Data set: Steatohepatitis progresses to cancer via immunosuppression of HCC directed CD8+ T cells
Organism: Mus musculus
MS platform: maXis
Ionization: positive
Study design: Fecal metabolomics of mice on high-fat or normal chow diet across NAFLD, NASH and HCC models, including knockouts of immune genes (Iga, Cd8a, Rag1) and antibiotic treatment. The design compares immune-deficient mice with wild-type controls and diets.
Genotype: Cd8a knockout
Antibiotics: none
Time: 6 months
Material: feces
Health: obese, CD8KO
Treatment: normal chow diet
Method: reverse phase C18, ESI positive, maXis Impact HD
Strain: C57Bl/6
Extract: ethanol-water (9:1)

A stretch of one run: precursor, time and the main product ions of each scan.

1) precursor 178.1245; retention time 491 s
178.126=1000
119.052=291
167.026=158
131.001=142
149.015=103
120.053=91
134.958=58

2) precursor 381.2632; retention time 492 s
381.265=1000
348.147=110
379.288=101
85.101=90
337.155=85
143.090=82
349.883=74
131.000=68
379.335=63
207.107=60
234.178=60
331.053=60
336.275=60
339.215=60
194.064=55
379.178=55
172.960=52
322.086=52
340.227=52
379.148=52
237.033=49
362.287=49

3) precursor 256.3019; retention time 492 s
256.303=1000
184.986=281
220.119=192
164.983=167
234.036=158
97.070=153
197.149=153
190.006=128
197.100=123
239.060=118
83.084=113
167.023=103
213.004=94
137.092=89
173.007=69
149.013=54

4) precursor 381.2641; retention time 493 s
381.262=1000
336.323=131
300.071=119
379.142=108
314.116=105
379.285=102
337.155=96
353.202=93
320.186=87
379.338=84
333.359=78
281.269=73
340.215=73
284.940=67
331.215=67
329.192=64
362.145=64
364.308=64
308.251=61
182.949=58
199.144=58
245.008=55

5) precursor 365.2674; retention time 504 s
363.253=1000
365.263=701
123.042=299
345.283=172
346.279=127
363.334=114
177.087=110
199.167=97
163.078=94
334.919=94
121.014=84
162.023=84
226.949=84
337.216=75
163.062=68
295.162=68
113.060=65
337.187=65
346.337=65
343.181=62
86.062=58
321.303=58

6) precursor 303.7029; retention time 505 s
292.197=1000
292.696=553
280.688=306
293.194=189
281.186=157
272.183=135
289.693=103
293.710=83
159.115=81
251.168=60
145.105=57
184.780=54
113.059=53
146.107=53
185.032=53
252.079=52
161.138=51
233.162=50
260.181=48
257.142=47
154.954=46
247.170=45

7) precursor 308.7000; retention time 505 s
297.193=1000
297.692=294
286.149=228
247.237=202
121.106=167
147.113=145
298.182=145
297.155=136
189.118=132
306.666=132
187.099=127
263.242=127
131.008=118
95.083=114
210.077=114
274.095=114
299.192=114
175.147=110
190.967=110
288.684=110
97.100=105
167.025=105

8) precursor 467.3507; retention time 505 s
467.355=1000
427.357=674
177.167=344
465.317=293
107.085=243
111.080=239
147.126=183
291.174=183
422.344=170
207.173=161
302.883=161
332.113=161
409.341=156
428.219=156
352.214=151
451.283=151
135.121=147
213.169=142
245.190=142
339.228=142
145.105=138
175.156=138

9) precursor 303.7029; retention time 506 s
292.194=1000
292.698=556
289.698=166
260.177=155
293.211=111
95.088=108
272.188=101
281.189=96
251.170=82
189.167=78
161.047=76
299.677=74
294.199=70
88.040=53
292.142=53
233.163=50
282.691=47
173.135=45
161.135=44
97.992=43
177.170=42
279.157=41

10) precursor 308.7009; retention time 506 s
149.013=1000
297.190=880
131.005=669
297.695=564
299.197=466
288.184=429
249.053=406
279.183=391
292.903=331
115.033=323
107.048=271
83.084=241
261.228=233
249.165=226
247.252=218
272.186=218
290.680=210
226.074=203
135.122=195
147.113=195
149.126=195
165.862=195

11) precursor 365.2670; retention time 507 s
365.269=1000
363.253=554
345.279=352
363.340=215
163.075=163
123.044=150
149.060=140
157.105=111
254.805=107
362.344=107
190.933=104
136.124=98
289.220=98
233.085=91
345.204=91
160.122=88
281.202=85
314.019=85
329.249=85
217.076=78
221.104=75
338.198=72

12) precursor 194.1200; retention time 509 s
194.119=1000
135.094=93
192.130=77
135.117=75
135.039=65
85.102=63
91.050=58
153.067=47

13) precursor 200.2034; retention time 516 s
200.204=1000
84.079=148
177.110=80
83.083=62
97.101=60
196.122=60
117.955=55
194.091=55
83.052=51
112.112=46
139.137=46
149.015=46

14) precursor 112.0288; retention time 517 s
112.029=1000
99.018=207
106.015=161
83.908=80
93.022=80
110.016=69
88.004=49
100.008=32

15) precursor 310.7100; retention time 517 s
299.205=1000
299.707=478
292.263=359
97.994=263
240.168=223
278.164=215
93.069=187
271.319=183
269.171=155
149.019=143
172.190=135
227.075=135
250.171=135
287.703=135
91.051=131
248.249=124
149.097=120
153.126=120
109.100=116
133.102=116
153.095=116
309.130=116

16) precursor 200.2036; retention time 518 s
200.203=1000
84.085=77
97.098=77
100.894=75
102.966=75
182.139=67
132.966=59
182.958=54
126.136=46
102.022=44
178.112=34

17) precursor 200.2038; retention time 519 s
200.203=1000
97.100=168
76.927=113
84.081=98
171.011=98
156.986=94
136.954=90
135.943=74
164.982=47

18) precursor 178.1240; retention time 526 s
178.126=1000
119.046=163
138.075=124
167.003=116
110.105=112
167.025=99
149.010=90

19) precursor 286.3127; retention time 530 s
286.312=1000
173.042=252
131.021=158
271.244=144
149.012=140
246.945=140
219.062=135
206.117=126
244.947=122
249.269=117
119.032=113
125.094=104
159.001=95
167.028=86
109.099=77
80.947=72
267.280=68
132.924=59

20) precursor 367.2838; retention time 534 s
367.281=1000
365.307=405
365.270=356
346.250=206
365.134=186
324.338=182
184.082=170
365.217=170
237.153=138
326.128=134
291.161=130
282.267=117
251.212=101
319.189=101
221.054=97
307.267=97
324.288=97
340.210=97
356.225=93
97.034=89
280.269=89
251.168=85

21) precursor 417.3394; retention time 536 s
417.344=1000
137.061=987
177.093=219
399.343=219
205.128=168
124.097=156
258.127=139
396.703=139
404.827=134
307.107=122
81.068=118
408.936=118
281.148=113
172.956=109
284.271=109
355.162=109
273.210=105
343.176=105
378.207=105
415.268=105
297.217=97
357.281=97

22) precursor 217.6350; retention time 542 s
206.129=1000
149.014=814
197.123=577
167.024=354
131.001=272
215.129=161
123.120=149
81.069=141
95.084=139
150.017=131
151.017=121
197.215=84
197.241=84
105.072=82
132.008=79
137.133=77
97.104=67
82.971=62
119.003=59
177.007=57
201.120=57
107.084=54

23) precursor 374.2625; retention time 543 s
374.260=1000
337.210=210
149.016=121
263.238=119
319.200=81
136.081=72
243.149=64
131.002=53
245.227=50
167.025=46
223.061=43
264.245=43
338.278=36
355.221=33
119.004=31
206.816=30
148.090=29
206.123=29
316.742=29
353.142=29
123.090=28
197.118=27

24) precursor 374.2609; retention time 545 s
374.260=1000
337.211=296
112.029=185
109.101=134
264.241=134
263.236=123
246.220=107
91.055=104
126.034=100
355.270=93
243.149=79
197.123=74
355.219=72
356.296=72
239.096=69
359.281=69
108.984=65
139.113=65
165.161=65
192.030=65
354.377=65
357.229=65

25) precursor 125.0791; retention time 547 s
125.080=1000
84.057=232
102.969=213
101.028=200
78.037=168
84.959=161
81.932=136

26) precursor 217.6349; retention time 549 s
206.128=1000
197.121=975
149.015=834
167.023=627
131.004=423
215.123=144
197.150=141
95.087=135
161.135=119
193.166=110
148.065=97
133.100=88
197.091=88
211.145=85
123.118=81
131.926=81
150.015=81
192.121=78
194.971=78
207.129=78
90.975=72
196.119=69

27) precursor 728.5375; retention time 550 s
377.266=1000
551.398=406
374.262=385
374.763=317
551.902=240
378.271=194
552.401=120
337.207=112
319.198=48
243.145=47
184.076=41
206.126=36
338.211=29
131.002=22
355.218=21

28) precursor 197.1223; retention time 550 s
197.126=1000
149.013=947
167.026=691
131.004=464
123.124=304
135.120=285
91.054=169
163.156=164
82.073=135
109.101=135
180.139=135
119.083=126
165.131=111
93.072=106
132.006=106
137.118=77
151.128=63
153.128=63
171.828=63

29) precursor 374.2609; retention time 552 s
374.259=1000
337.208=221
355.217=117
319.194=110
197.123=86
81.070=69
263.244=66
149.013=55
337.274=52
131.002=50
175.150=45
169.997=39
301.027=39
133.100=33
137.065=32
97.066=31
95.087=30
80.948=28
161.039=28
342.218=28
355.284=28
151.081=26

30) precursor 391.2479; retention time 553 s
391.249=1000
373.320=114
195.127=84
389.296=83
374.261=74
374.314=68
109.100=57
355.220=57
124.101=44
327.200=43
145.101=41
364.146=41
97.096=37
254.983=36
262.178=36
154.942=34
357.233=34
373.162=34
275.197=33
311.207=33
389.330=33
184.077=31

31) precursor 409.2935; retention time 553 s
409.297=1000
392.268=107
325.270=104
135.091=101
407.350=96
112.990=93
243.140=93
407.271=90
163.152=87
261.151=87
407.173=87
352.259=82
305.272=79
364.273=76
269.107=71
347.255=71
353.240=71
184.063=68
241.056=68
312.257=68
353.183=68
256.279=63

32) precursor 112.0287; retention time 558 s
112.029=1000
84.015=577
99.019=408
79.019=362
97.010=308
110.018=300
99.007=285
109.019=277
97.029=269
107.011=269
100.011=246
98.017=238
93.022=231
88.003=223
109.876=100

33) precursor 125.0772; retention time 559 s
125.077=1000
105.136=476
84.958=391
84.045=276

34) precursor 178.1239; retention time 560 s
178.125=1000
119.050=239
133.032=118
155.976=90
149.016=86
150.115=86
167.027=83
91.051=45

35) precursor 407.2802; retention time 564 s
407.280=1000
347.261=85
405.203=85
135.014=72
377.094=64
389.294=64
296.186=60
335.141=60
405.381=58
311.003=52
145.134=50
377.350=50
123.044=49
378.296=49
151.131=47
202.100=45
339.231=45
380.312=45
269.228=43
335.197=43
404.774=43
161.031=41

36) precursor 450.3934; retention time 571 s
137.061=1000
389.349=777
138.063=233
138.095=154
185.134=147
107.088=134
390.340=130
121.066=127
85.101=120
151.076=116
429.351=116
448.287=103
397.341=99
189.162=96
303.237=96
131.000=92
348.103=92
121.101=89
397.224=89
368.355=86
405.273=86
75.042=82

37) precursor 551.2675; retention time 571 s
551.266=1000
523.275=88
549.256=78
450.248=69
184.077=61
463.210=61
423.254=58
524.270=56
495.262=50
505.257=50
452.251=48
477.215=48
523.190=48
513.277=47
534.324=47
243.067=46
407.224=46
529.787=46
542.819=46
549.375=46
187.157=42
311.150=42

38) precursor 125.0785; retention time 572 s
125.081=1000
84.957=286
104.037=243
115.965=179

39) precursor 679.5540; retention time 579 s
353.268=1000
349.272=254
350.262=189
354.275=110
515.404=96
677.475=60
537.493=37
515.898=36
350.756=31
513.401=30
348.265=28
676.483=27
313.204=23
351.266=20

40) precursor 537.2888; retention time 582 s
537.287=1000
497.279=186
372.254=165
376.280=139
142.029=131
339.213=122
509.298=121
372.746=94
522.263=90
104.105=86
535.300=74
327.198=71
184.075=67
463.249=66
523.274=62
244.152=59
363.272=58
450.298=56
510.296=56
374.826=55
403.985=51
449.219=51

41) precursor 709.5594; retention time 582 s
353.269=1000
379.285=638
380.286=194
354.274=157
528.411=65
363.271=54
349.274=39
381.299=35
541.413=33
331.217=29
231.145=27
529.903=27
376.277=26
354.233=24
350.269=23
352.273=21
528.901=21

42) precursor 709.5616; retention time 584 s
353.268=1000
379.284=946
380.287=249
354.274=231
381.286=33
349.271=29
355.275=24
184.073=23
377.305=23

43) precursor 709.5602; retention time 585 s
379.285=1000
353.270=945
354.273=167
380.284=147
377.268=50
381.294=41
354.241=31
380.227=28
542.402=28
355.276=27
184.075=26
376.281=25
349.270=24
707.437=23
131.001=22
707.263=22
528.434=21
191.085=20

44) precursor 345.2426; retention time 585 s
345.247=1000
93.059=84
343.198=82
293.138=77
343.298=70
343.164=61
137.075=57
241.245=57
291.162=57
263.092=52
283.306=52
201.132=50
320.927=50
331.280=50
313.277=48
325.304=48
328.325=45
309.283=43
281.246=41

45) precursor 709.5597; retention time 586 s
353.270=1000
379.285=933
354.273=292
380.291=183
350.273=53
377.269=53
349.273=43
363.266=39
205.064=36
707.496=36
351.250=31
353.332=31
380.207=30
537.407=30
494.280=30
494.779=30
372.252=28
363.690=27
381.276=27
351.137=26
664.540=26
202.034=24

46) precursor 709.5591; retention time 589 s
379.284=1000
353.268=648
380.289=208
350.272=112
354.273=112
349.269=80
351.283=47
338.177=22
280.151=21
184.983=20
352.063=20

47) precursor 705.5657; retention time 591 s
349.274=1000
379.285=285
350.275=249
184.076=138
380.287=86
351.288=80
349.194=67
345.247=66
353.266=64
349.221=52
703.578=44
430.195=38
558.291=34
426.831=33
564.902=33
702.367=31
506.370=29
340.227=28
86.096=27
339.295=27
377.256=27
505.761=27

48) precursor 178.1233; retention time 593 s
178.124=1000
131.004=96

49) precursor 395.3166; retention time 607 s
395.314=1000
393.306=82
338.212=75
353.210=75
377.279=72
101.071=70
149.016=62
393.104=62
393.262=62
165.167=60
367.206=60
380.256=55
295.199=52
323.278=52
152.081=50
239.247=47
358.309=47
331.216=45
217.999=42
237.265=42
117.073=40
323.222=40

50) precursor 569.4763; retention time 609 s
271.228=1000
253.219=855
235.208=606
263.236=416
281.248=385
566.433=330
569.479=317
111.119=285
300.298=281
97.103=271
567.570=240
299.256=231
217.199=177
108.087=167
125.136=163
179.144=158
163.147=154
272.240=154
135.116=149
450.350=145
145.084=136
151.116=136

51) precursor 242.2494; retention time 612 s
242.252=1000
224.155=291
186.131=159
172.977=146
202.874=123
203.115=118
83.086=91
190.988=82

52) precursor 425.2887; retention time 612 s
425.286=1000
165.094=169
121.102=104
313.021=104
205.125=97
221.245=97
161.023=95
423.322=90
322.886=85
229.183=82
95.017=80
293.227=77
131.083=75
177.098=75
265.141=75
381.745=75
98.065=72
363.219=67
378.280=67
423.276=67
75.043=65
177.163=62

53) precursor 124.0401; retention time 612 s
124.039=1000
78.030=23

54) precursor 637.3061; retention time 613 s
637.307=1000
581.244=613
337.027=255
393.087=244
525.180=194
582.246=184
469.118=54
526.190=43
239.047=40
147.118=39
394.082=38
175.018=25
295.115=24
260.995=24
227.052=22
338.025=21
395.096=20
159.083=20
393.015=18
583.236=18
457.326=17
141.058=17

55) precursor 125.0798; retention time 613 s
125.076=1000
117.030=172
116.971=158
96.106=154
106.029=154
108.044=140
83.060=122
84.959=95
115.964=95

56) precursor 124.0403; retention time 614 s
124.041=1000
78.036=26

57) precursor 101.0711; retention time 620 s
101.071=1000
100.076=658
100.513=103
100.055=62

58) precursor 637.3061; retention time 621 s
635.487=1000
637.307=729
581.247=430
393.089=205
582.251=147
337.026=137
525.180=86
337.238=85
147.118=40
526.188=36
394.089=33
239.050=28
321.241=26
175.017=25
469.122=21

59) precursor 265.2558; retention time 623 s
265.254=1000
149.133=184
125.132=164
169.169=144
205.127=132
126.064=128
113.094=112
129.129=100
109.099=92
122.105=92
95.087=84
248.252=84
246.225=72
247.099=72
247.207=56

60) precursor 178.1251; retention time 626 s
178.126=1000
119.050=253
162.080=153
137.071=105
152.108=87
